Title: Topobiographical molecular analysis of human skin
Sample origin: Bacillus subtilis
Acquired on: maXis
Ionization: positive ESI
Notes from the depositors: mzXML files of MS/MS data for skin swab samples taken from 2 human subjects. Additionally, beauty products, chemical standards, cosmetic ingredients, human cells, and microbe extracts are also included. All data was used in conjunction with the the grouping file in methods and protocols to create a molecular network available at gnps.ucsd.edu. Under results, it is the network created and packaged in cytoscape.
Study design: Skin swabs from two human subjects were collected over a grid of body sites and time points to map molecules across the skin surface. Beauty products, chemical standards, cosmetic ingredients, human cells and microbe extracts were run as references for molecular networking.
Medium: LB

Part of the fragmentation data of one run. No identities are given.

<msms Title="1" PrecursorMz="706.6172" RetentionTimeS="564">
<mz>93.0656 95.0776 211.1072 216.9204 223.0621 245.1116 255.2321 256.2361 257.2401 266.2657 327.0882 373.1122 422.2544 439.2063 475.4111 493.3705 551.3369 616.5452 702.8303 703.6478 704.3286 706.6262</mz>
<rel>14 14 14 12 13 10 100 39 11 16 12 11 12 24 13 13 12 12 11 17 12 21</rel>
</msms>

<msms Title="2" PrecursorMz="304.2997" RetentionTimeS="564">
<mz>147.0876 184.8873 207.1782 233.0968 243.8490 260.1254 261.0565 263.1527 277.1461 302.7464</mz>
<rel>66 76 100 56 60 77 44 76 81 95</rel>
</msms>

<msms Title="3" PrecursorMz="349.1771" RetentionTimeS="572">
<mz>230.7706 242.1995 248.1633 252.1204 265.9574 304.0005 328.1430 329.1814 332.1870 332.2885 335.1333 335.3008 346.3044 346.3378 347.1632 347.2433 347.3193</mz>
<rel>44 69 57 61 79 52 74 89 48 61 71 100 84 54 79 100 64</rel>
</msms>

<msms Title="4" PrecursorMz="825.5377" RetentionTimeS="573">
<mz>117.0383 148.0627 300.2668 411.0619 413.2665 428.2836 433.7754 492.2182 569.7811 582.2971 583.3082 585.3111 688.4415 725.5068 766.6680 769.4406 804.2177 821.6321 823.2292 823.5278 823.6886 825.5329</mz>
<rel>4 5 5 4 4 5 4 4 5 4 18 5 5 4 4 4 4 4 6 9 6 100</rel>
</msms>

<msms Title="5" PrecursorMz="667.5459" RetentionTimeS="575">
<mz>164.9283 198.0346 252.1962 283.2586 288.2512 315.0150 329.2500 337.7198 373.2390 419.3251 507.3307 517.0351 524.4967 586.3404 647.2960 664.5892 664.6456 664.9174 665.3124 665.4458 665.5638 667.5460</mz>
<rel>13 19 11 17 11 12 11 17 10 11 8 9 9 8 9 9 9 11 13 9 8 100</rel>
</msms>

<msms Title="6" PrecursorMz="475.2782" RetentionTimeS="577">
<mz>117.0555 160.9753 170.9723 171.9594 189.9791 198.9684 218.9758 234.9904 238.9873 239.9822 278.9935 307.1120 327.2825 328.3123 339.1394 340.1400 352.6661 354.6747 461.3078 473.3038 473.3356 473.4270</mz>
<rel>53 49 46 41 54 45 50 44 100 43 70 42 39 46 49 44 56 46 63 40 64 45</rel>
</msms>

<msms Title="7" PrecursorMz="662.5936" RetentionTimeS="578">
<mz>172.1159 213.1697 222.8809 255.2321 256.0898 256.2324 318.9455 345.9344 419.2681 444.1679 449.3428 457.3506 489.2090 552.8604 557.5326 595.4003 601.4382 645.5869 647.5795 659.8499 660.3693 662.5931</mz>
<rel>26 24 22 100 20 43 13 15 13 15 19 14 21 18 12 18 15 15 19 22 14 30</rel>
</msms>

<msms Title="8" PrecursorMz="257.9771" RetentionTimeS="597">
<mz>96.9261 111.9186 112.9216 116.9200 123.8899 130.9309 140.9182 158.9272 164.9359 170.9294 174.9165 186.9233 187.9259 198.9445 204.9313 212.9781 214.9160 216.9493 232.9270 234.9174 236.9192 250.9395</mz>
<rel>10 10 10 10 9 24 24 49 9 19 9 25 10 20 16 10 100 9 73 11 13 28</rel>
</msms>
